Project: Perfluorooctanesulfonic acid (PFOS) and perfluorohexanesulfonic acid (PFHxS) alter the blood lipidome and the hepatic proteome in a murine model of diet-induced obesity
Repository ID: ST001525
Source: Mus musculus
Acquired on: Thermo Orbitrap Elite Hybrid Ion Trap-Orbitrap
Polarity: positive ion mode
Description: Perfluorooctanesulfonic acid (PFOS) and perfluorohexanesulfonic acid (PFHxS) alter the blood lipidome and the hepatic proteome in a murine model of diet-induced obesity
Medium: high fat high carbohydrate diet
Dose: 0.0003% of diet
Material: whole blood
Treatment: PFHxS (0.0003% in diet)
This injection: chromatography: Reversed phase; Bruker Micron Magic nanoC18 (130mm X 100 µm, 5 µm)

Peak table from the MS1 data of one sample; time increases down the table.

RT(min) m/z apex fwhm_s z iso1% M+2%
41.51 443.334 3.6e3 39 - - -
41.51 832.239 3.2e3 30 1 55 -
41.51 399.309 3.1e3 34 - - -
41.51 529.138 3.1e3 16 - - -
41.51 354.726 3.1e3 20 - - -
41.51 1074.305 3.1e3 28 - - -
41.51 605.136 3.0e3 23 - - -
41.51 471.097 2.9e3 32 - - -
41.51 400.005 2.8e3 18 - - -
41.51 354.578 2.5e3 28 - - -
41.51 355.597 2.5e3 23 - - -
41.51 683.007 2.5e3 35 - - -
41.51 355.504 2.4e3 18 - - -
41.51 487.360 2.3e3 19 - - -
41.51 467.101 2.3e3 30 - - -
41.51 616.175 2.3e3 26 - - -
41.51 420.031 2.2e3 20 - - -
41.51 523.114 2.2e3 35 - - -
41.51 728.161 2.2e3 25 - - -
41.51 354.713 2.2e3 41 - - -
41.51 523.132 2.1e3 30 - - -
41.51 354.793 2.0e3 20 - - -
41.51 355.449 2.0e3 39 - - -
41.51 355.375 2.0e3 43 - - -
41.51 808.584 1.9e3 30 - - -
41.51 355.425 1.9e3 35 - - -
41.51 710.166 1.8e3 35 - - -
41.51 356.334 1.8e3 20 - - -
41.51 355.561 1.8e3 28 - - -
41.51 355.513 1.8e3 43 - - -
41.51 354.739 1.8e3 34 - - -
41.51 355.459 1.8e3 61 - - -
41.51 567.049 1.8e3 18 - - -
41.51 581.083 1.7e3 29 - - -
41.51 570.546 1.7e3 34 - - -
41.51 411.096 1.7e3 31 - - -
41.51 354.757 1.7e3 51 - - -
41.51 363.022 1.6e3 62 - - -
41.51 1080.261 1.6e3 35 - - -
41.51 621.112 1.6e3 26 - - -
41.51 367.336 1.6e3 34 - - -
41.51 774.599 1.5e3 28 - - -
41.51 439.203 1.5e3 61 - - -
41.51 712.127 1.4e3 34 - - -
41.51 354.557 1.4e3 38 - - -
41.51 577.518 1.4e3 35 - - -
41.51 932.491 1.3e3 32 - - -
41.51 476.040 1.1e3 62 - - -
41.58 635.128 2.0e4 35 1 46 29
41.58 758.568 2.0e4 28 1 44 -
41.58 667.175 1.6e4 18 1 55 27
41.58 595.136 1.6e4 35 1 48 30
41.58 734.568 1.4e4 28 1 39 12
41.58 629.194 1.4e4 49 - - -
41.58 1003.243 1.3e4 30 - - -
41.58 810.599 1.2e4 30 1 55 -
41.58 652.144 9.0e3 23 1 60 -
41.58 507.101 6.9e3 28 - - -
41.58 786.599 6.5e3 30 1 42 22
41.58 1146.324 4.9e3 18 - - -
41.58 655.121 4.9e3 18 - - -
41.58 595.583 4.5e3 28 1 38 -
41.58 383.331 4.1e3 20 - - -
41.58 1153.280 4.0e3 30 - - -
41.58 623.614 3.6e3 30 1 42 -
41.58 711.145 3.2e3 28 - - -
41.58 355.508 2.7e3 29 - - -
41.58 355.468 2.6e3 47 - - -
41.58 354.649 2.4e3 45 - - -
41.58 355.543 2.4e3 25 - - -
41.58 1220.344 2.3e3 28 - - -
41.58 354.719 2.2e3 57 - - -
41.58 720.589 2.2e3 23 - - -
41.58 473.344 2.2e3 17 - - -
41.58 1225.299 2.2e3 18 - - -
41.58 376.395 2.2e3 28 - - -
41.58 354.630 2.1e3 28 - - -
41.58 354.709 2.1e3 23 - - -
41.58 1155.278 2.0e3 31 - - -
41.58 1228.299 2.0e3 20 - - -
41.58 355.435 2.0e3 73 - - -
41.58 549.058 1.9e3 18 - - -
41.58 411.133 1.9e3 30 - - -
41.58 802.160 1.8e3 25 - - -
41.58 663.452 1.8e3 28 - - -
41.58 626.037 1.6e3 16 - - -
41.58 354.603 1.6e3 34 - - -
41.58 355.570 1.6e3 46 - - -
41.58 384.041 1.5e3 35 - - -
41.58 493.014 1.5e3 20 - - -
41.58 1023.216 1.4e3 40 1 101 -
41.58 740.521 1.2e3 23 - - -
41.58 355.635 1.0e3 42 - - -
41.58 429.576 9.8e2 41 - - -
41.65 354.694 2.1e3 97 - - -
41.65 517.370 2.0e3 20 - - -
41.65 355.417 2.0e3 34 - - -
41.65 355.379 1.8e3 67 - - -
41.65 771.077 1.1e3 41 - - -
41.72 581.241 1.5e4 22 1 28 -
41.72 525.179 4.6e3 20 - - -
41.72 385.293 2.5e3 23 - - -
41.80 355.397 1.9e3 38 - - -
41.80 354.589 1.5e3 21 - - -
41.83 355.494 2.9e3 31 - - -
41.83 355.485 2.1e3 43 - - -
41.83 354.621 1.9e3 81 - - -
41.83 632.190 1.1e3 21 - - -
41.83 429.642 1.0e3 19 - - -
41.83 356.421 8.0e2 19 - - -
41.85 355.601 1.4e3 50 - - -
41.85 356.525 7.9e2 16 - - -
41.90 354.751 1.4e3 25 - - -
41.90 355.368 1.2e3 42 - - -
41.93 411.172 3.7e3 27 - - -
41.93 355.567 1.1e3 11 - - -
42.07 354.606 2.4e3 68 - - -
42.07 399.039 1.1e3 31 - - -
42.10 428.491 8.4e2 24 - - -
42.17 355.400 2.1e3 30 - - -
42.17 774.599 1.1e3 32 - - -
42.24 425.289 2.6e4 15 - - -
42.24 453.219 1.9e3 51 - - -
42.24 354.810 1.8e3 38 - - -
42.24 354.738 1.5e3 22 - - -
42.30 355.481 2.9e3 30 - - -
42.30 623.614 2.7e3 31 1 45 -
42.30 579.533 1.8e3 31 - - -
42.30 367.336 1.7e3 23 - - -
42.30 354.698 1.5e3 32 - - -
42.36 639.627 2.2e4 32 1 47 -
42.36 417.040 1.1e4 96 - - -
42.36 485.112 8.6e3 19 - - -
42.36 354.338 3.9e3 16 3 71 -
42.36 427.924 3.3e3 40 - - -
42.36 354.348 3.3e3 31 - - -
42.36 354.600 2.0e3 27 - - -
42.36 355.548 2.0e3 58 - - -
42.36 457.350 2.0e3 24 - - -
42.36 596.586 1.9e3 20 - - -
42.36 582.103 1.8e3 30 - - -
42.36 413.324 1.6e3 19 - - -
42.36 833.241 1.5e3 39 - - -
42.36 429.720 1.4e3 30 - - -
42.36 354.526 1.4e3 40 - - -
42.36 384.335 1.2e3 23 - - -
42.36 432.265 1.1e3 40 - - -
42.36 355.619 1.1e3 30 - - -
42.36 458.971 1.0e3 63 - - -
42.36 429.528 1.0e3 42 - - -
42.36 444.104 1.0e3 24 - - -
42.43 355.464 2.8e3 136 - - -
42.43 545.078 1.6e3 46 - - -
42.43 429.612 1.2e3 44 - - -
42.50 354.610 3.2e3 35 - - -
42.50 354.803 3.0e3 28 - - -
42.50 529.137 3.0e3 35 - - -
42.50 354.662 2.6e3 51 - - -
42.50 354.786 1.7e3 54 - - -
42.50 755.153 1.4e3 31 - - -
42.50 1025.216 1.4e3 35 - - -
42.50 428.563 1.3e3 30 - - -
42.50 355.607 1.2e3 55 - - -
42.57 354.775 2.7e3 42 - - -
42.57 355.415 2.5e3 43 - - -
42.57 355.369 2.5e3 31 - - -
42.57 354.813 2.5e3 44 - - -
42.57 786.164 2.2e3 32 - - -
42.57 354.613 1.3e3 27 - - -
42.63 554.175 1.5e4 19 1 35 21
42.63 354.806 7.4e3 23 - - -
42.63 355.429 5.2e3 28 - - -
42.63 355.339 4.5e3 31 3 44 -
42.63 354.584 4.4e3 16 - - -
42.63 354.625 4.4e3 19 - - -
42.63 355.332 4.2e3 60 - - -
42.63 354.715 4.2e3 27 - - -
42.63 355.598 3.9e3 19 - - -
42.63 355.498 3.7e3 16 - - -
42.63 355.555 3.7e3 45 - - -
42.63 354.642 3.6e3 23 - - -
42.63 355.342 3.4e3 20 3 40 -
42.63 355.538 3.3e3 35 - - -
42.63 354.680 3.1e3 31 - - -
42.63 355.475 3.0e3 89 - - -
42.63 355.391 2.7e3 35 - - -
42.63 355.440 2.6e3 35 - - -
42.63 354.769 2.6e3 39 - - -
42.63 355.421 2.6e3 39 - - -
42.63 355.403 2.5e3 52 - - -
42.63 354.725 2.4e3 63 - - -
42.63 856.472 2.4e3 20 - - -
42.63 354.760 2.3e3 53 - - -
42.63 354.752 2.2e3 24 - - -
42.63 354.743 2.2e3 57 - - -
42.63 354.593 2.2e3 27 - - -
42.63 354.637 2.2e3 49 - - -
42.63 354.573 2.1e3 47 - - -
42.63 355.385 1.9e3 19 - - -
42.63 405.960 1.5e3 49 - - -
42.69 355.453 2.5e3 62 - - -
42.69 537.148 2.4e3 24 - - -
42.69 355.411 1.8e3 75 - - -
42.69 354.561 1.6e3 47 - - -
42.82 545.115 2.4e3 82 - - -
42.82 1169.276 1.4e3 63 - - -
42.89 469.117 7.1e3 25 1 34 -
42.89 354.346 6.3e3 32 - - -
42.89 566.053 2.5e3 130 - - -
42.89 376.396 1.6e3 17 - - -
42.96 595.583 9.2e3 29 1 39 -
42.96 619.097 6.1e3 40 1 38 -
42.96 679.154 3.5e3 82 1 67 -
42.96 952.217 2.4e3 74 - - -
42.96 774.598 2.3e3 33 - - -
42.96 609.988 2.3e3 134 - - -
42.96 544.339 2.3e3 56 - - -
42.96 785.145 2.3e3 71 - - -
42.96 370.085 2.2e3 71 - - -
42.96 421.992 2.2e3 37 - - -
42.96 699.056 2.1e3 76 - - -
42.96 429.439 2.1e3 70 - - -
42.96 428.739 1.8e3 139 - - -
42.96 732.552 1.8e3 29 - - -
42.96 383.243 1.8e3 138 - - -
42.96 1170.275 1.8e3 75 - - -
42.96 428.374 1.7e3 46 - - -
42.96 404.944 1.6e3 24 - - -
42.96 435.085 1.4e3 33 - - -
43.03 998.287 2.4e4 37 1 82 70
43.03 758.567 2.2e4 37 1 43 -
43.03 810.599 1.4e4 37 1 59 14
43.03 1146.324 7.5e3 32 - - -
43.03 746.604 7.3e3 33 1 62 -
43.03 641.635 6.9e3 39 - - -
43.03 784.583 6.0e3 37 1 47 -
43.03 383.331 5.9e3 87 1 36 -
43.03 628.513 5.6e3 29 - - -
43.03 1150.323 2.7e3 48 - - -
43.03 1003.284 2.2e3 25 - - -
43.03 570.546 1.9e3 25 - - -
43.03 1098.256 1.8e3 78 - - -
43.03 384.987 1.8e3 99 - - -
43.03 1296.362 1.7e3 32 - - -
43.03 1408.364 1.7e3 44 - - -
43.03 589.141 1.5e3 21 - - -
43.03 641.089 1.2e3 39 - - -
43.10 401.021 1.5e4 62 1 24 18
43.10 735.571 1.1e4 29 1 25 -
43.10 366.373 9.4e3 62 1 21 -
43.10 1147.325 8.9e3 37 - - -
43.10 413.324 8.4e3 16 - - -
43.10 567.572 7.8e3 25 - - -
43.10 669.154 7.7e3 37 - - -
43.10 776.231 6.8e3 37 - - -
43.10 576.159 6.7e3 20 - - -
43.10 786.599 6.4e3 40 1 52 -
43.10 562.143 4.6e3 67 - - -
43.10 551.502 4.4e3 35 - - -
43.10 840.441 4.3e3 20 1 68 -
43.10 605.549 4.2e3 37 - - -
43.10 367.336 3.9e3 37 - - -
43.10 579.533 3.8e3 33 - - -
43.10 784.184 3.4e3 37 - - -
43.10 507.065 3.4e3 111 - - -
43.10 820.208 3.2e3 139 - - -
43.10 582.101 3.1e3 32 - - -
43.10 663.452 3.0e3 74 - - -
43.10 476.041 2.9e3 25 - - -
43.10 782.567 2.9e3 33 - - -
43.10 513.143 2.8e3 79 - - -
43.10 519.102 2.8e3 33 - - -
43.10 604.157 2.7e3 33 - - -
43.10 779.228 2.7e3 43 - - -
43.10 492.035 2.7e3 17 - - -
43.10 413.378 2.6e3 25 - - -
43.10 550.627 2.5e3 93 - - -
43.10 832.239 2.5e3 29 - - -
43.10 641.068 2.4e3 126 - - -
43.10 467.372 2.4e3 123 - - -
43.10 581.083 2.3e3 52 - - -
43.10 567.049 2.3e3 67 - - -
43.10 478.997 2.2e3 149 - - -
43.10 641.624 2.1e3 29 - - -
43.10 787.108 2.1e3 62 - - -
43.10 642.628 2.0e3 33 - - -
43.10 354.662 2.0e3 26 - - -
43.10 705.191 2.0e3 25 - - -
43.10 1023.215 1.9e3 58 1 101 -
43.10 463.131 1.9e3 25 - - -
43.10 354.614 1.8e3 41 - - -
43.10 803.159 1.6e3 97 - - -
43.10 449.121 1.6e3 46 - - -
43.10 1172.254 1.6e3 57 - - -
43.10 535.006 1.5e3 37 - - -
43.17 671.152 2.9e3 33 - - -
43.17 488.126 2.4e3 20 - - -
43.17 429.636 1.5e3 16 - - -
43.23 354.707 2.2e3 25 - - -
43.23 399.326 2.0e3 58 - - -
43.23 493.013 1.8e3 37 - - -
43.36 354.193 3.6e3 50 2 57 -
43.36 354.702 2.7e3 107 - - -
43.36 355.491 2.6e3 26 - - -
43.36 427.923 2.4e3 89 - - -
43.39 409.115 1.5e4 29 1 22 19
43.39 434.086 5.7e3 22 - - -
43.39 354.641 4.5e3 22 - - -
43.39 355.497 2.8e3 38 - - -
43.39 354.767 2.5e3 29 - - -
43.39 428.687 1.9e3 21 - - -
43.39 429.667 1.9e3 30 - - -
43.39 355.561 1.8e3 22 - - -
43.39 930.490 1.5e3 18 - - -
43.46 369.122 2.6e4 58 - - -
43.46 355.512 2.3e3 18 - - -
43.46 354.625 2.2e3 18 - - -
43.46 1302.316 1.9e3 34 - - -
43.46 593.567 1.9e3 55 - - -
43.46 684.006 1.2e3 22 - - -
43.52 353.267 8.7e3 16 - - -
43.52 354.573 1.4e3 33 - - -
43.59 603.156 5.7e3 93 - - -
43.59 453.218 4.0e3 20 - - -
43.59 355.377 2.2e3 33 - - -
43.59 1099.234 2.1e3 123 - - -
43.72 481.349 1.7e3 32 - - -
43.79 453.140 1.3e4 16 1 18 -
43.79 525.375 2.3e3 33 - - -
43.79 931.201 2.2e3 58 - - -
43.79 617.117 1.9e3 64 - - -
43.86 968.246 2.3e4 121 - - -
43.86 373.103 2.3e4 38 - - -
43.86 948.219 2.2e4 53 1 84 46
43.86 930.224 2.1e4 64 1 75 42
43.86 734.567 2.0e4 47 - - -
43.86 781.186 1.9e4 53 1 61 41
43.86 483.133 1.6e4 36 1 34 19
43.86 799.180 1.4e4 64 1 77 -
43.86 1151.279 1.2e4 50 1 91 98
43.86 850.249 1.1e4 47 1 73 47
43.86 611.167 8.5e3 25 1 61 32
43.86 354.337 7.9e3 63 - - -
43.86 595.136 7.9e3 54 - - -
43.86 834.218 7.7e3 50 1 58 52
43.86 1096.256 6.7e3 35 - - -
43.86 728.160 5.4e3 42 - - -
43.86 535.969 5.2e3 40 - - -
43.86 720.589 3.9e3 32 - - -
43.86 970.244 3.9e3 47 - - -
43.86 778.229 3.7e3 56 - - -
43.86 397.383 3.6e3 46 - - -
43.86 433.065 3.5e3 123 - - -
43.86 1300.318 3.2e3 56 - - -
43.86 785.129 3.2e3 32 1 43 -
43.86 1222.343 3.1e3 56 1 78 -
43.86 839.173 3.0e3 75 1 77 -
43.86 569.401 2.9e3 29 - - -
43.86 469.329 2.7e3 82 - - -
43.86 663.452 2.6e3 53 - - -
43.86 402.988 2.6e3 21 - - -
43.86 476.039 2.5e3 41 - - -
43.86 1098.256 2.4e3 46 - - -
43.86 694.116 2.3e3 50 - - -
43.86 597.133 2.3e3 66 - - -
43.86 1025.214 2.2e3 53 - - -
43.86 858.184 2.1e3 36 - - -
43.86 355.417 2.1e3 57 - - -
43.86 538.143 2.1e3 32 - - -
43.86 669.154 2.1e3 36 - - -
43.86 531.101 2.1e3 133 - - -
43.86 1229.296 2.1e3 60 - - -
43.86 1169.274 2.1e3 54 1 79 80
43.86 785.587 2.0e3 50 - - -
43.86 620.098 2.0e3 57 - - -
43.86 493.014 1.9e3 46 - - -
43.86 581.084 1.9e3 36 - - -
43.86 523.471 1.8e3 54 - - -
43.86 587.548 1.8e3 79 - - -
43.86 647.182 1.8e3 49 - - -
43.86 376.095 1.7e3 42 - - -
43.86 1097.233 1.6e3 44 - - -
43.86 444.104 1.5e3 32 - - -
43.86 429.614 1.5e3 62 - - -
43.93 855.204 2.0e4 53 1 64 52
43.93 630.191 1.9e4 105 1 35 16
43.93 924.268 1.4e4 64 1 84 63
43.93 1073.306 9.6e3 35 - - -
43.93 1072.305 8.7e3 58 - - -
43.93 1148.324 7.5e3 53 1 63 -
43.93 785.163 6.1e3 35 - - -
43.93 354.347 6.1e3 56 1 34 -
43.93 1002.284 5.3e3 47 1 42 -
43.93 385.235 5.1e3 32 - - -
43.93 411.133 4.8e3 29 - - -
43.93 433.046 4.3e3 97 - - -
43.93 619.133 3.3e3 32 - - -
43.93 754.174 2.9e3 49 - - -
43.93 753.172 2.8e3 53 - - -
43.93 355.555 2.7e3 38 - - -
